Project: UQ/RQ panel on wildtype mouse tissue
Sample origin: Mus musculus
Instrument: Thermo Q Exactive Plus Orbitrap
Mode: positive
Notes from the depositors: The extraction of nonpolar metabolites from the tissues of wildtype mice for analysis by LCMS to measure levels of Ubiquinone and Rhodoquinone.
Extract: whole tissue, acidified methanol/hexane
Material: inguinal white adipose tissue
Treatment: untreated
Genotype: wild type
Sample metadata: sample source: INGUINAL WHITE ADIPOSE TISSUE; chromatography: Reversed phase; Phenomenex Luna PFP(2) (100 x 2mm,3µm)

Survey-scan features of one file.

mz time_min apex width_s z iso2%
873.7 8.64 1.2e4 5 - -
611.6 8.64 1.2e4 2 - -
844.7 8.64 1.1e4 6 - -
833.6 8.64 1.0e4 1 - -
631.6 8.64 8.8e3 3 - -
857.7 8.64 3.3e4 2 - -
629.5 8.64 1.8e4 2 - -
845.6 8.64 1.6e4 1 - -
659.5 8.64 1.6e4 1 - -
817.6 8.64 1.3e4 1 1 -
796.6 8.64 9.8e3 3 - -
643.5 8.64 9.6e3 5 - -
626.6 8.64 9.0e3 5 - -
728.5 8.64 9.0e3 9 - -
714.7 8.64 8.9e3 1 - -
668.6 8.65 2.9e4 2 - -
657.5 8.65 1.5e4 1 - -
852.7 8.65 9.2e3 6 - -
667.6 8.65 9.1e3 7 - -
875.7 8.65 8.8e3 15 - -
900.8 8.65 1.4e4 1 - -
817.6 8.65 1.2e4 1 - -
643.4 8.65 1.1e4 4 - -
641.6 8.65 9.0e3 2 - -
730.6 8.66 1.5e4 4 - -
833.6 8.66 1.2e4 1 - -
774.6 8.66 1.5e4 1 - -
877.7 8.66 1.4e4 2 1 -
857.7 8.66 2.9e4 4 - -
943.7 8.66 2.4e4 1 - -
659.5 8.66 1.5e4 2 - -
829.6 8.66 1.3e4 3 - -
697.7 8.66 1.2e4 1 - -
637.4 8.66 9.1e3 3 - -
610.6 8.67 2.6e4 1 - -
629.5 8.67 2.0e4 3 - -
843.7 8.67 2.0e4 3 - -
757.6 8.67 1.7e4 3 - -
731.5 8.67 1.7e4 5 - -
646.8 8.67 1.3e4 2 - -
771.6 8.67 1.2e4 5 - -
971.7 8.67 1.2e4 7 - -
862.6 8.67 1.1e4 6 - -
714.7 8.67 8.8e3 2 - -
689.5 8.67 1.4e4 3 - -
661.5 8.67 1.5e4 6 - -
665.5 8.68 3.5e4 28 - -
668.6 8.68 2.9e4 2 - -
696.7 8.68 2.5e4 8 - -
610.6 8.68 2.3e4 1 1 -
817.5 8.68 1.2e4 3 - -
743.5 8.68 1.1e4 3 - -
639.6 8.68 9.5e3 2 - -
758.6 8.68 1.2e4 4 - -
646.8 8.68 9.5e3 2 - -
787.6 8.68 2.2e4 1 - -
657.5 8.68 2.2e4 1 - -
874.8 8.68 1.4e4 2 - -
702.5 8.68 1.4e4 6 - -
805.6 8.68 9.3e3 3 - -
873.7 8.68 9.1e3 2 - -
668.6 8.69 3.0e4 1 - -
659.5 8.69 1.5e4 1 - -
656.5 8.69 1.0e4 2 - -
628.5 8.69 2.5e4 3 - -
766.5 8.69 2.1e4 25 - -
610.6 8.69 1.8e4 1 - -
796.6 8.69 9.8e3 1 - -
766.7 8.69 1.6e4 1 - -
730.6 8.69 1.3e4 4 - -
960.7 8.69 9.4e3 5 - -
610.6 8.70 1.9e4 1 - -
638.6 8.70 1.8e4 1 1 -
779.6 8.70 9.2e3 4 - -
877.7 8.70 1.8e4 3 1 -
613.6 8.70 2.3e4 3 - -
822.6 8.70 9.3e3 11 - -
773.6 8.70 2.1e4 3 1 -
809.6 8.70 2.0e4 9 - -
843.7 8.70 1.6e4 1 - -
815.6 8.70 1.5e4 2 - -
757.6 8.70 1.5e4 2 - -
874.8 8.70 1.4e4 2 - -
900.7 8.70 1.3e4 2 - -
646.7 8.70 1.1e4 1 - -
818.6 8.70 1.1e4 2 - -
817.6 8.70 1.1e4 2 - -
956.7 8.70 1.0e4 9 - -
975.8 8.70 9.1e3 12 - -
657.5 8.71 1.6e4 2 - -
888.7 8.71 1.5e4 3 - -
829.6 8.71 1.4e4 2 - -
656.5 8.71 1.1e4 3 - -
610.6 8.71 2.3e4 2 - -
600.5 8.71 2.0e4 13 1 -
789.9 8.71 1.2e4 68 - -
730.6 8.71 1.1e4 2 - -
873.7 8.71 1.1e4 2 - -
703.5 8.71 1.1e4 12 - -
626.6 8.71 9.3e3 2 - -
943.7 8.71 2.6e4 4 - -
659.5 8.71 1.5e4 1 - -
714.5 8.71 1.0e4 8 - -
643.5 8.71 9.4e3 3 - -
628.5 8.72 2.2e4 3 - -
880.8 8.72 1.2e4 3 - -
646.8 8.72 1.0e4 1 - -
638.6 8.72 1.9e4 2 - -
657.5 8.72 1.6e4 2 - -
857.7 8.72 2.6e4 2 - -
877.7 8.72 1.8e4 2 - -
817.6 8.72 1.1e4 2 - -
862.6 8.72 9.4e3 3 - -
668.6 8.73 2.9e4 1 - -
697.7 8.73 1.6e4 4 1 -
888.7 8.73 1.6e4 4 - -
672.5 8.73 1.8e4 14 - -
757.5 8.73 1.2e4 2 - -
668.6 8.74 2.7e4 1 - -
601.5 8.74 1.2e4 2 - -
730.5 8.74 1.2e4 4 - -
794.6 8.74 1.0e4 2 - -
877.7 8.74 1.6e4 1 - -
900.7 8.74 1.1e4 3 - -
644.5 8.74 2.4e4 24 - -
661.5 8.74 1.4e4 2 - -
771.6 8.74 1.2e4 2 - -
611.6 8.74 9.0e3 1 - -
877.7 8.75 1.7e4 1 - -
874.8 8.75 1.6e4 3 - -
659.5 8.75 1.3e4 1 - -
817.5 8.75 1.0e4 2 - -
668.6 8.75 3.5e4 3 - -
604.6 8.75 1.9e4 1 - -
852.7 8.75 9.9e3 2 - -
703.5 8.75 9.6e3 6 - -
696.6 8.76 2.4e4 2 - -
628.5 8.76 2.3e4 1 - -
657.5 8.76 1.6e4 1 - -
857.7 8.76 2.9e4 2 - -
744.6 8.76 1.3e4 10 - -
771.6 8.76 1.1e4 2 - -
656.5 8.76 9.7e3 2 - -
684.4 8.76 9.2e3 2 - -
662.7 8.76 8.7e3 2 - -
773.6 8.76 2.2e4 2 - -
659.5 8.76 1.3e4 2 - -
760.9 8.76 1.0e4 12 - -
757.6 8.76 1.5e4 3 - -
717.5 8.76 1.3e4 13 - -
851.7 8.76 1.1e4 3 - -
877.7 8.77 1.7e4 1 1 -
843.7 8.77 1.7e4 2 - -
601.5 8.77 1.2e4 0 - -
790.6 8.77 1.1e4 4 - -
848.7 8.77 1.0e4 11 - -
610.6 8.77 2.2e4 1 - -
743.5 8.77 1.0e4 4 - -
852.7 8.77 9.0e3 1 - -
857.6 8.78 2.4e4 1 - -
829.6 8.78 1.3e4 1 - -
656.5 8.78 9.6e3 1 - -
697.6 8.78 1.3e4 2 1 -
611.6 8.78 1.0e4 2 - -
796.6 8.78 9.6e3 1 - -
614.8 8.78 9.4e3 2 - -
639.6 8.78 9.3e3 1 - -
817.6 8.78 8.8e3 2 - -
601.5 8.78 1.4e4 2 - -
646.7 8.79 1.1e4 4 - -
877.7 8.79 1.6e4 2 - -
657.5 8.79 1.6e4 1 - -
659.5 8.79 1.5e4 1 - -
829.6 8.79 1.5e4 1 - -
757.6 8.79 1.4e4 1 - -
771.6 8.79 1.3e4 3 - -
857.7 8.79 2.8e4 1 - -
943.7 8.79 2.5e4 3 - -
773.6 8.79 2.1e4 5 - -
843.7 8.79 1.5e4 2 - -
817.6 8.79 1.4e4 1 - -
631.5 8.79 1.3e4 1 - -
652.4 8.79 1.1e4 5 - -
833.6 8.79 1.1e4 3 - -
873.7 8.79 9.6e3 3 - -
610.6 8.79 2.3e4 2 - -
900.7 8.79 1.3e4 4 - -
646.8 8.79 1.2e4 1 - -
638.6 8.80 1.8e4 1 - -
600.6 8.80 1.6e4 2 - -
730.6 8.80 1.3e4 3 - -
697.6 8.80 1.1e4 1 - -
779.6 8.80 9.0e3 6 - -
888.7 8.81 1.3e4 3 - -
818.6 8.81 9.7e3 8 - -
702.4 8.81 2.5e4 13 - -
628.5 8.81 2.2e4 2 - -
843.7 8.81 1.8e4 1 1 -
675.5 8.81 1.7e4 8 - -
698.8 8.81 9.8e3 2 - -
